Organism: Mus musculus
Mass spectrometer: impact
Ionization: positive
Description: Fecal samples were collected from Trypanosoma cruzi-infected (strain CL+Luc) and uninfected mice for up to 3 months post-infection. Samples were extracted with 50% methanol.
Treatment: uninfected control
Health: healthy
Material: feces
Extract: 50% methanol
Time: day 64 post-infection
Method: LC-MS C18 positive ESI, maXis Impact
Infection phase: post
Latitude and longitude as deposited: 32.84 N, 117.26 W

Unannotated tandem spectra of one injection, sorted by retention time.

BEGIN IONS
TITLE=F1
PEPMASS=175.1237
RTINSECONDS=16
70.072 100
113.077 15
130.102 13
116.076 11
159.080 6
71.073 4
END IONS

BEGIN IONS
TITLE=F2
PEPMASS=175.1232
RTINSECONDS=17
70.072 100
130.102 22
116.076 13
98.065 13
113.077 11
158.096 6
103.028 6
119.026 6
71.056 5
86.999 4
84.088 4
END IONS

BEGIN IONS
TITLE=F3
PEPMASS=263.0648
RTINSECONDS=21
218.988 100
190.992 48
147.019 41
162.999 39
173.034 30
200.978 29
129.009 28
119.024 25
155.023 25
143.024 24
161.035 21
98.981 20
172.983 19
131.024 19
101.014 19
144.989 16
145.039 15
182.967 13
153.013 11
122.076 11
149.033 11
185.034 11
END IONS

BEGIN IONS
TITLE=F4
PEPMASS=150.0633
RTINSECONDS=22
86.999 100
105.008 86
128.024 52
84.051 48
123.019 32
68.990 29
96.993 24
146.035 23
82.019 20
100.031 20
110.014 19
87.998 13
106.010 11
118.040 10
61.018 9
133.038 8
84.087 7
107.007 7
110.040 7
102.061 6
135.034 6
101.030 6
END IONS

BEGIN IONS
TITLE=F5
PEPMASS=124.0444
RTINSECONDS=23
124.045 100
80.056 82
78.040 53
96.050 34
84.967 28
79.049 9
119.026 6
106.034 6
101.014 5
122.032 4
END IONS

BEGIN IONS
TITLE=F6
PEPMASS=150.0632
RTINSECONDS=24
105.009 100
86.998 96
84.051 88
128.025 61
123.019 60
61.019 53
68.989 39
100.030 37
110.015 34
146.035 29
110.041 26
135.035 26
96.993 24
82.020 18
102.060 16
88.001 15
104.056 13
84.087 13
118.039 12
88.996 12
85.054 12
74.032 9
END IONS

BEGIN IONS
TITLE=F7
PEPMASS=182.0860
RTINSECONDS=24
91.060 100
136.081 74
119.054 73
123.050 53
95.055 51
107.055 22
105.050 15
149.036 11
147.049 10
118.070 9
131.024 9
148.047 6
137.085 6
77.044 6
84.087 5
109.071 5
103.060 5
92.065 4
157.004 4
END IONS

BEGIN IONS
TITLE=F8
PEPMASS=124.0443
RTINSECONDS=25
124.045 100
80.056 54
78.040 42
96.051 41
84.965 12
79.045 9
84.087 5
119.025 4
105.050 4
END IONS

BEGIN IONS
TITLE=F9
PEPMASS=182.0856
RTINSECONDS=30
91.060 100
136.081 66
119.054 60
95.055 49
123.049 46
107.055 19
105.050 13
147.049 7
77.045 6
118.070 5
120.058 5
92.064 5
131.024 4
137.083 4
END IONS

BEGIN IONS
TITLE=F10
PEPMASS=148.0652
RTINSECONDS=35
84.050 100
84.087 87
86.998 18
105.007 12
100.118 9
85.091 6
146.035 6
85.036 5
65.048 5
123.021 5
84.027 4
85.054 4
61.019 4
END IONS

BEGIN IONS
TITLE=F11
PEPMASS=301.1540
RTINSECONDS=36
121.069 100
150.096 39
122.073 15
175.124 12
86.103 10
129.108 10
70.072 9
116.076 8
254.062 7
282.139 7
158.099 7
110.077 7
238.007 6
133.066 6
143.122 6
84.049 6
151.099 6
155.024 6
84.086 6
156.081 6
167.077 5
102.060 5
END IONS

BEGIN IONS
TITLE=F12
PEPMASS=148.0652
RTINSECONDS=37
84.051 100
84.087 92
85.093 12
86.998 8
105.006 5
128.026 5
102.060 4
100.117 4
130.091 4
END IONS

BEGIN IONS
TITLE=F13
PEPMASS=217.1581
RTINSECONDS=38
84.087 100
130.091 38
129.108 26
86.103 24
211.019 20
116.076 16
193.006 13
70.071 12
72.087 11
147.118 11
85.089 9
152.076 8
84.968 7
128.075 7
84.051 6
143.024 6
131.006 6
163.003 6
202.104 5
74.066 5
198.941 5
195.042 5
END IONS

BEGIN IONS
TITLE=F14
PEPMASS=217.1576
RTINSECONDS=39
84.087 100
130.091 42
211.017 27
129.107 21
116.076 17
86.103 17
70.072 16
72.087 16
193.011 15
147.117 15
84.966 10
137.048 8
147.017 8
174.993 8
74.065 7
195.039 7
130.073 6
136.079 6
189.011 6
175.126 6
98.981 6
102.063 5
END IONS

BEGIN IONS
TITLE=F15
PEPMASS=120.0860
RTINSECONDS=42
103.060 100
105.050 53
77.044 40
91.059 37
95.054 20
104.063 16
102.052 13
120.084 9
93.065 9
118.069 8
65.048 7
END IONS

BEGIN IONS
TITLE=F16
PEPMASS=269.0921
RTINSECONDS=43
137.051 100
152.061 11
136.067 10
138.053 5
END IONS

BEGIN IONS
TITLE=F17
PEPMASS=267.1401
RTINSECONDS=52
120.086 100
137.051 52
152.061 30
120.049 13
103.060 12
84.087 11
136.074 9
110.076 8
84.051 8
175.124 8
129.109 7
121.089 6
147.117 5
234.954 5
86.104 5
123.049 5
136.045 5
158.096 5
153.047 5
137.110 5
135.035 4
127.097 4
END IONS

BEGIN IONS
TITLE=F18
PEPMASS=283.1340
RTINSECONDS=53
120.086 100
146.064 49
188.075 39
153.045 22
136.080 21
152.061 20
103.060 14
159.096 13
144.086 13
118.072 12
84.088 11
132.086 9
165.059 9
129.107 9
130.091 8
150.081 8
236.189 7
150.059 6
170.066 6
130.072 6
110.075 5
121.088 5
END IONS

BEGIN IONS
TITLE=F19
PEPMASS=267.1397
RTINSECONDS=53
120.086 100
137.050 43
152.061 21
130.090 14
120.050 12
84.086 11
136.068 10
86.103 10
103.060 10
129.107 9
121.089 8
84.051 6
123.049 5
147.118 5
175.123 5
166.090 5
221.170 4
153.044 4
END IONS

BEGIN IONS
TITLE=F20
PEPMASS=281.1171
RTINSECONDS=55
120.085 100
235.185 40
151.127 17
136.081 13
146.066 10
121.089 10
103.059 10
152.063 9
84.088 8
118.071 7
129.105 7
110.076 6
165.063 6
130.095 6
86.102 5
219.192 5
156.081 5
147.119 4
151.068 4
91.059 4
84.050 4
153.045 4
END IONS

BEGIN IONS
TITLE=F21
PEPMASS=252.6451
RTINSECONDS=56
234.955 100
137.051 39
216.945 26
84.087 22
175.125 20
130.091 19
198.933 18
86.102 16
195.118 10
84.051 10
129.107 9
70.073 9
136.082 9
110.078 9
167.122 8
116.077 8
147.117 8
120.086 7
196.071 7
119.054 6
125.077 6
141.109 5
END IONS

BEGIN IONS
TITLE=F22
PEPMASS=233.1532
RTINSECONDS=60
84.087 100
86.102 92
74.067 81
216.944 52
132.107 51
110.076 44
120.083 42
130.090 37
187.147 30
136.079 25
169.139 22
70.071 20
112.093 20
168.927 20
142.127 18
204.948 17
170.969 17
198.937 16
85.090 16
201.928 15
137.033 15
132.017 14
END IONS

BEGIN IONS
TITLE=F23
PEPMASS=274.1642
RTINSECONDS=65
234.956 100
252.965 28
216.946 20
198.933 13
84.086 12
175.124 11
86.102 10
84.051 8
130.093 7
147.119 6
110.075 5
129.111 5
235.957 5
107.054 4
70.072 4
158.097 4
158.121 4
120.085 4
END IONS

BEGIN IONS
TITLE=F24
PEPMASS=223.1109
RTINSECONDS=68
120.085 100
103.059 30
130.070 17
174.990 13
107.056 11
132.087 11
184.975 9
143.079 9
170.062 8
119.075 8
84.086 7
134.063 7
160.105 7
176.110 7
130.090 7
162.062 6
206.123 5
129.110 5
156.982 5
108.070 5
152.960 5
179.108 5
END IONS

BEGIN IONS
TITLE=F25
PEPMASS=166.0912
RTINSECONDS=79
120.085 100
103.060 87
84.966 50
105.051 10
142.990 10
91.061 10
93.074 9
102.977 8
95.056 8
121.090 7
133.984 6
145.057 5
104.063 4
124.091 4
END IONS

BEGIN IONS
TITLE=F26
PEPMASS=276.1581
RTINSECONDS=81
234.956 100
252.966 38
216.945 25
136.081 22
198.935 15
86.103 15
235.955 15
84.087 14
175.124 12
120.084 9
158.097 9
129.108 8
84.050 8
201.929 8
143.121 7
130.092 6
213.926 6
147.115 5
236.955 5
70.073 5
132.108 4
107.054 4
END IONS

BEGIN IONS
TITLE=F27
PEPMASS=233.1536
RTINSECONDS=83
216.944 100
84.086 80
185.088 50
120.086 45
86.101 40
198.936 40
110.076 37
132.108 34
136.079 30
130.092 28
150.059 28
84.966 27
221.063 27
132.085 24
180.925 23
176.944 21
107.066 21
175.122 21
158.930 21
203.943 19
110.982 19
186.938 19
END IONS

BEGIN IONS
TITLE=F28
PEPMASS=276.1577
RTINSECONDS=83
234.955 100
252.966 26
136.080 20
86.102 16
216.946 14
132.106 11
120.086 10
116.077 9
84.085 9
198.935 8
236.958 7
143.122 7
110.077 6
169.938 6
253.966 5
175.123 5
183.917 5
129.108 5
213.928 5
152.074 5
107.056 4
END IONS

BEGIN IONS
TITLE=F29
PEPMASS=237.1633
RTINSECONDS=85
234.956 100
107.054 26
198.934 18
216.942 14
203.942 12
169.938 10
84.086 10
144.084 9
183.916 9
130.090 8
168.928 8
129.107 7
185.934 7
220.134 7
201.925 7
168.981 7
186.940 6
147.117 6
147.053 6
110.077 6
136.087 5
86.099 5
END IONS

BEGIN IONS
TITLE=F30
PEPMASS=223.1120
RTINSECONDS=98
120.086 100
103.060 13
179.003 12
84.087 7
86.103 7
174.990 6
176.987 6
121.086 6
149.066 5
130.092 5
184.972 5
202.020 5
166.088 4
END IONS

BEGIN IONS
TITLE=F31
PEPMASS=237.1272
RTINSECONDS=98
234.955 100
120.086 70
216.945 21
198.933 15
130.092 15
110.074 12
203.945 11
144.086 10
107.055 8
201.932 8
180.925 8
84.087 8
185.928 7
131.053 7
167.922 7
103.059 7
158.095 6
147.119 6
149.017 6
93.075 5
158.992 5
121.090 5
END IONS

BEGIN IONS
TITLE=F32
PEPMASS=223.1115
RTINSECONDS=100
120.086 100
186.093 15
108.074 13
179.005 12
103.060 11
174.988 11
185.087 11
121.089 9
160.995 8
84.086 8
166.091 7
86.104 6
160.116 6
184.975 6
176.988 6
107.057 6
110.073 5
130.095 5
97.974 5
114.993 4
END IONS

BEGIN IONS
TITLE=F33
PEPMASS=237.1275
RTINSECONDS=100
234.955 100
120.086 77
216.944 23
198.935 16
166.092 13
147.118 11
169.939 10
84.088 10
130.092 9
174.989 9
203.941 9
121.089 8
186.938 8
175.127 8
185.932 7
107.053 7
184.973 7
129.111 6
72.086 6
168.931 6
213.927 6
103.060 5
END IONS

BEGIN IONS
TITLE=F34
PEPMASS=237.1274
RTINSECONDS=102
234.955 100
120.086 89
216.944 24
198.934 11
86.103 10
185.931 8
201.926 8
103.059 8
132.086 8
166.091 7
107.054 7
213.925 7
84.087 6
169.936 6
186.941 6
130.093 6
110.076 6
168.978 6
183.916 5
203.948 5
168.929 5
105.074 5
END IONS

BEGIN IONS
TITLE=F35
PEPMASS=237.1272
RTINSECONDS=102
234.955 100
120.086 68
216.943 24
198.935 18
166.090 11
203.944 11
169.937 11
84.087 11
130.091 10
168.929 10
147.117 8
186.940 7
167.923 7
132.085 6
86.102 6
185.931 5
192.093 5
148.119 5
107.057 5
131.051 5
213.926 5
201.927 5
END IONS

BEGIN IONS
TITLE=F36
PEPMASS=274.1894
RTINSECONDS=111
234.955 100
252.965 35
216.942 20
198.935 12
166.985 11
130.091 9
121.033 6
121.073 6
236.952 6
158.094 5
84.084 5
116.076 5
235.956 5
144.084 5
86.099 4
84.965 4
129.108 4
72.088 4
END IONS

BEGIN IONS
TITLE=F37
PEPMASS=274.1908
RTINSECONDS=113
234.955 100
252.965 41
216.945 18
198.935 11
84.087 9
235.954 6
116.076 6
120.086 5
230.935 5
121.035 5
121.068 4
136.083 4
118.071 4
107.055 4
END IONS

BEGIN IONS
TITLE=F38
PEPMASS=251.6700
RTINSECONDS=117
234.955 100
216.943 23
198.935 15
235.952 10
120.085 7
110.076 6
86.101 5
174.990 5
236.954 5
159.035 5
129.106 4
105.074 4
175.123 4
200.952 4
END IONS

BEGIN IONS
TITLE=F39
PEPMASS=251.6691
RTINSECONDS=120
234.956 100
216.944 22
198.934 11
235.957 8
110.077 4
END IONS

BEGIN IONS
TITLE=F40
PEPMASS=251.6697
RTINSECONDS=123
234.955 100
216.944 18
163.043 16
198.935 16
235.956 13
84.088 5
156.979 4
END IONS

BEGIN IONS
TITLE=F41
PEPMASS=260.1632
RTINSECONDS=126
234.954 100
120.085 29
248.947 23
84.087 19
216.945 18
252.959 18
198.934 18
236.953 17
132.108 17
143.123 15
230.934 15
86.101 13
235.958 13
84.051 13
103.060 11
130.092 11
129.106 11
147.116 9
212.924 9
194.913 8
218.938 8
175.122 7
END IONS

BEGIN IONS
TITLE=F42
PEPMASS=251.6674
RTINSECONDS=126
234.956 100
216.944 27
198.934 18
163.045 15
235.953 10
120.086 9
130.091 6
162.062 5
236.954 5
152.078 5
158.098 5
84.089 4
175.125 4
END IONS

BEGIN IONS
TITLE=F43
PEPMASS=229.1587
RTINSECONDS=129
116.076 100
86.102 64
70.071 44
69.077 18
200.952 9
174.990 6
158.096 6
72.089 6
184.971 6
175.123 5
84.086 5
87.103 4
175.989 4
156.979 4
130.087 4
110.076 4
188.975 4
83.067 4
END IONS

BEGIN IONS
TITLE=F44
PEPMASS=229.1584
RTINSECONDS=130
116.075 100
86.102 83
70.072 40
117.080 8
84.088 8
174.989 5
87.105 5
157.981 5
120.087 5
72.088 5
118.946 4
110.072 4
159.008 4
200.951 4
END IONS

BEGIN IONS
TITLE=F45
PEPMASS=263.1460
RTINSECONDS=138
170.064 100
137.065 41
86.103 30
188.075 28
159.097 27
144.085 23
132.085 21
234.957 20
120.086 19
142.068 18
244.940 18
171.067 16
110.076 15
129.107 12
130.071 12
91.060 9
189.081 9
130.091 8
84.087 8
145.083 8
216.945 8
143.074 7
END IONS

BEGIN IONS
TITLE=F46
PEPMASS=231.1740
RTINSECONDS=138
86.102 100
116.075 72
72.087 64
70.073 33
84.087 15
117.078 8
130.091 7
132.107 6
147.117 5
185.077 5
129.108 5
END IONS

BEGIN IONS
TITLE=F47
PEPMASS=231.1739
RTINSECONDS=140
116.076 100
72.087 96
86.102 65
70.072 35
84.086 14
132.107 11
130.091 10
87.106 7
69.076 6
117.078 6
129.109 6
147.116 5
187.146 4
158.932 4
END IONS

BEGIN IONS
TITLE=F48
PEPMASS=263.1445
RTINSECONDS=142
170.064 100
120.085 35
86.103 32
137.064 31
188.074 29
159.098 29
142.071 26
144.085 22
129.107 20
84.087 17
110.076 17
234.956 17
171.069 17
136.082 14
244.937 13
146.064 13
132.088 12
107.056 10
261.131 10
158.101 9
130.089 9
117.064 7
END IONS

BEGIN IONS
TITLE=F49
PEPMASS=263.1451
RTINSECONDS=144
170.065 100
188.075 32
86.102 31
142.068 30
110.077 28
137.064 26
120.084 25
70.072 22
107.055 22
234.955 21
136.081 17
171.068 17
144.085 15
197.041 12
103.062 12
244.937 12
132.087 11
130.087 11
159.100 10
84.087 10
146.067 10
175.122 9
END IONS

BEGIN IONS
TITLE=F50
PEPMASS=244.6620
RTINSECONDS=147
84.087 100
130.091 56
72.087 38
84.051 36
86.103 35
129.107 32
156.085 27
147.118 23
182.068 19
102.060 17
215.142 15
120.087 13
230.105 12
132.086 11
215.086 11
70.071 10
152.111 10
159.096 9
85.090 9
170.123 9
217.099 8
151.050 8
END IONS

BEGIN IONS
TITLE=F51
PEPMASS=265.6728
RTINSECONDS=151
120.086 100
175.123 34
103.060 23
137.064 19
70.072 15
84.088 14
86.103 13
158.098 11
129.108 9
136.082 9
110.077 8
121.090 8
147.117 8
130.097 8
91.061 6
116.077 6
255.150 5
197.040 5
112.090 5
107.054 4
END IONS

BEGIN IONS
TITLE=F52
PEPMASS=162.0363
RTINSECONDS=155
116.055 100
144.049 63
134.064 39
89.044 39
117.059 11
145.054 11
107.054 10
133.056 9
106.070 7
146.064 5
91.059 4
END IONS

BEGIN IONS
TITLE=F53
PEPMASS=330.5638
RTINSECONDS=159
162.060 100
282.032 37
264.021 17
238.043 13
256.053 12
163.063 11
220.032 9
202.021 8
210.048 8
246.011 8
254.037 7
300.041 6
208.065 6
228.058 6
190.055 4
144.049 4
192.037 4
END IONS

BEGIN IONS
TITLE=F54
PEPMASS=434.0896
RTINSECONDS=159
230.046 100
162.059 57
282.032 31
208.064 16
264.021 14
190.054 9
163.063 6
231.049 6
246.011 5
300.042 4
283.034 4
END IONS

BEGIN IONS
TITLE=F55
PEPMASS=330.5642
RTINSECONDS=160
162.060 100
282.032 37
264.022 18
238.043 14
256.053 14
220.032 10
163.063 10
202.022 8
210.048 8
246.012 7
254.037 6
300.042 6
228.058 5
192.038 5
144.049 5
190.054 5
208.065 5
236.028 4
134.065 4
END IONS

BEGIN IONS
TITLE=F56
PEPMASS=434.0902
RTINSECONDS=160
230.046 100
162.060 56
282.032 30
208.064 14
264.022 14
190.054 9
163.063 7
231.049 6
246.011 5
300.042 5
END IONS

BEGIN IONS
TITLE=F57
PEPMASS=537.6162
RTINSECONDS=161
162.060 100
453.063 67
208.065 55
282.032 44
190.054 30
471.074 22
264.021 21
454.067 17
163.063 11
300.042 8
246.011 8
209.068 7
283.035 5
472.077 4
236.043 4
END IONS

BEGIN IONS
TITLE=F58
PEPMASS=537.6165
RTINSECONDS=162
162.060 100
453.063 65
208.065 54
282.032 46
190.054 31
471.074 21
264.021 20
454.066 17
163.063 11
300.042 9
283.035 8
246.012 7
209.068 6
472.076 5
191.058 4
455.069 4
END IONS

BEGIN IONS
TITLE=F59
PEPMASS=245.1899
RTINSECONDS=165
162.060 100
86.103 69
238.043 26
210.047 18
144.050 17
220.032 15
228.058 12
202.021 11
134.065 11
192.037 10
120.086 10
84.086 9
116.055 9
236.027 7
174.028 6
163.063 6
69.077 5
218.016 5
136.082 5
208.034 4
226.044 4
130.092 4
END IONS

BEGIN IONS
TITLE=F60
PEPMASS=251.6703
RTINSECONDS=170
249.164 100
86.103 72
84.086 55
130.092 31
234.955 27
147.117 25
175.124 22
250.166 22
110.076 15
84.051 14
70.073 14
129.107 12
162.059 11
197.131 10
120.085 10
216.946 8
146.066 8
116.076 6
152.113 6
131.092 6
144.047 6
146.103 6
END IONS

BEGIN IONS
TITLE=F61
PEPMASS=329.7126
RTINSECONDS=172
86.103 100
120.085 91
162.059 43
110.076 42
84.086 41
129.106 41
72.088 40
147.117 38
116.076 37
130.092 36
163.051 28
136.080 28
175.124 22
282.035 21
243.139 20
215.143 20
70.071 19
185.170 19
173.097 18
173.132 15
143.123 15
146.066 13
END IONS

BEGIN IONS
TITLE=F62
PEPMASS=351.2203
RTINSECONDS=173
86.102 100
136.081 46
158.097 29
129.108 28
147.117 28
182.086 26
175.123 24
110.076 23
130.091 21
116.076 19
120.086 19
143.121 18
84.088 18
165.061 16
201.128 14
193.102 13
187.150 12
239.107 12
156.106 11
70.070 10
173.134 10
215.117 9
END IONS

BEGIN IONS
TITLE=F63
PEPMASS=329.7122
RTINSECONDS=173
120.086 100
86.102 17
136.081 15
173.133 14
110.076 12
116.076 11
121.088 10
175.124 8
130.092 8
165.059 7
103.059 6
72.088 6
282.031 6
162.059 5
147.117 5
84.088 5
215.140 5
70.072 5
185.169 5
187.148 5
129.107 4
156.081 4
END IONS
